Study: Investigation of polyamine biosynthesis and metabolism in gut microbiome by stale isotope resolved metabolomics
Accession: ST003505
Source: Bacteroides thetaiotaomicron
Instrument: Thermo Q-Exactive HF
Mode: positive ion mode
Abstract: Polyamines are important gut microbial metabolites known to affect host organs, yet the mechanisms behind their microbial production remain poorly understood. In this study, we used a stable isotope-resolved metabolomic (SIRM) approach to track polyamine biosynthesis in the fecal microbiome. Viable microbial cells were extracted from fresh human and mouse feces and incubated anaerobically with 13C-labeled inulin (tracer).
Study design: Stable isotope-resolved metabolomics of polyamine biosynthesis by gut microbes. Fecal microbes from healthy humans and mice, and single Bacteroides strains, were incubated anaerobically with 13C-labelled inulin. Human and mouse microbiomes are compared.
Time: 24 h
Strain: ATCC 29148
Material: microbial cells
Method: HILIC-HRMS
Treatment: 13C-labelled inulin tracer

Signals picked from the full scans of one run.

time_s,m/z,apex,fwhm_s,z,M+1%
134,260.124,7.3e5,18,-,-
134,276.119,5.5e5,24,-,-
134,243.097,4.3e5,18,-,-
134,209.092,3.5e5,15,-,-
134,277.656,2.6e5,15,-,-
134,177.095,5.3e5,21,-,-
134,221.113,4.7e5,16,-,-
134,265.196,2.4e5,29,-,-
135,218.113,6.7e5,20,-,-
135,228.098,6.5e5,18,-,-
135,214.634,2.7e5,17,-,-
135,331.284,2.3e6,17,1,23
135,144.065,1.6e6,18,-,-
135,313.273,3.8e5,17,-,-
135,198.132,2.6e5,22,-,-
136,124.039,1.3e6,15,-,-
136,227.139,1.1e6,12,-,-
136,198.087,7.6e5,22,-,-
136,243.684,7.4e5,20,-,-
136,168.077,6.6e5,16,-,-
136,242.150,4.7e5,13,-,-
136,292.192,4.3e5,13,-,-
136,176.037,4.1e5,17,-,-
136,341.305,3.7e5,11,-,-
136,245.095,3.4e5,20,-,-
136,208.169,2.9e5,17,-,-
136,234.108,2.8e5,13,-,-
136,316.220,2.8e5,10,-,-
136,194.048,2.7e5,23,-,-
137,118.086,3.0e6,5,-,-
137,217.082,1.2e6,20,-,-
137,205.086,5.0e5,21,-,-
137,188.111,4.0e5,16,-,-
137,162.095,3.2e5,19,-,-
137,192.159,2.3e5,14,-,-
138,162.076,1.8e6,18,-,-
138,377.345,1.1e6,19,-,-
138,187.071,6.7e5,18,-,-
138,132.065,5.1e5,20,-,-
139,359.315,2.0e6,21,1,23
139,84.045,8.3e5,18,-,-
139,191.048,2.5e5,13,-,-
139,159.065,2.4e5,17,-,-
139,217.118,2.7e6,23,1,12
139,197.128,2.4e6,19,-,-
139,226.180,2.1e6,29,-,-
139,149.023,1.8e6,16,-,-
139,680.479,1.7e6,27,1,48
139,262.118,1.5e6,15,1,18
139,280.162,1.4e6,21,-,-
139,172.133,1.3e6,18,-,-
139,195.113,1.1e6,46,-,-
139,229.100,1.1e6,18,-,-
139,134.027,9.1e5,13,-,-
139,188.128,7.0e5,29,-,-
139,663.453,5.3e5,29,1,42
139,186.087,4.6e5,15,-,-
139,231.117,4.4e5,20,-,-
139,227.175,4.4e5,10,-,-
139,146.081,4.3e5,27,-,-
139,171.076,4.0e5,17,-,-
139,229.064,3.9e5,14,-,-
139,226.118,3.6e5,17,-,-
139,411.321,3.4e5,13,-,-
139,389.588,3.4e5,30,-,-
139,120.066,3.3e5,19,-,-
139,249.108,3.0e5,25,-,-
139,160.097,2.8e5,29,-,-
139,124.087,2.5e5,9,-,-
139,153.091,2.2e5,26,-,-
140,230.048,2.5e6,13,1,11
140,243.183,2.4e6,30,-,-
140,415.211,2.4e6,20,1,30
140,173.092,2.3e6,20,1,10
140,259.092,1.9e6,14,1,16
140,177.087,1.8e6,19,1,11
140,171.113,1.8e6,28,1,11
140,227.113,1.6e6,25,-,-
140,280.263,1.3e6,33,1,18
140,211.108,1.1e6,15,1,10
140,440.409,9.6e5,29,1,31
140,357.336,8.5e5,19,-,-
140,59.061,8.4e5,6,-,-
140,228.134,8.1e5,13,-,-
140,159.076,6.3e5,19,-,-
140,381.297,6.2e5,15,1,32
140,209.153,5.6e5,19,-,-
140,170.117,5.5e5,19,-,-
140,192.086,5.4e5,19,-,-
140,473.264,4.9e5,13,1,37
140,276.134,4.1e5,13,-,-
140,362.326,4.0e5,36,-,-
140,684.202,3.8e5,27,-,-
140,274.092,3.5e5,16,-,-
140,141.066,3.4e5,20,-,-
140,191.143,2.6e5,19,-,-
140,200.164,2.4e5,27,-,-
140,255.108,2.3e5,18,-,-
140,239.102,2.3e5,16,-,-
140,256.227,2.2e5,9,-,-
